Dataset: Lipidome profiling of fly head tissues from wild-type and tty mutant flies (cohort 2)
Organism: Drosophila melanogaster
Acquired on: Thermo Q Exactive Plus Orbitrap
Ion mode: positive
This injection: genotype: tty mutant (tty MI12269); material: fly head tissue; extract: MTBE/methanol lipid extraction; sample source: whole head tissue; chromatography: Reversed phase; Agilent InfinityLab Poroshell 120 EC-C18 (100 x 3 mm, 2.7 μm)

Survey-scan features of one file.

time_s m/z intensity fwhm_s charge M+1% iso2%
937 795.646 5.5e6 8 - - -
937 770.633 4.4e6 11 - - -
937 793.699 4.2e6 7 - - -
937 795.627 1.7e6 9 - - -
937 757.631 1.5e6 8 1 53 16
939 860.769 1.0e7 9 - - -
939 874.784 9.9e6 9 1 59 -
939 796.649 2.7e6 8 1 29 -
939 886.784 2.4e6 8 - - -
940 816.706 4.3e7 8 1 56 15
940 778.690 4.1e7 10 1 55 14
940 810.753 1.6e7 9 1 54 17
940 745.631 3.3e6 8 1 47 -
940 900.800 1.8e6 8 1 60 -
940 821.662 1.8e6 7 - - -
942 740.675 1.1e8 8 1 50 13
942 804.706 1.8e7 14 1 54 -
942 824.769 1.4e7 10 1 57 16
942 842.722 8.5e6 10 1 52 -
942 495.440 2.6e6 9 - - -
942 771.646 7.4e6 9 - - -
942 865.552 2.0e6 12 1 39 8
943 766.691 3.2e8 10 1 51 14
943 836.769 3.5e7 12 - - -
943 850.784 3.2e7 13 1 59 -
943 838.775 6.2e6 9 1 21 -
944 772.649 3.6e6 10 1 28 7
946 837.772 2.2e7 11 - - -
946 852.791 6.2e6 12 - - -
947 770.703 1.4e6 10 - - -
947 798.665 3.6e6 13 1 27 -
947 521.456 2.9e6 12 1 36 -
949 792.706 3.2e8 13 1 56 -
949 862.784 3.0e7 13 1 59 -
949 876.800 2.8e7 14 1 59 -
949 754.692 6.1e6 12 1 53 -
949 797.661 6.0e6 13 - - -
949 830.721 4.8e6 13 - - -
949 547.471 1.6e6 11 - - -
949 796.718 1.5e6 9 - - -
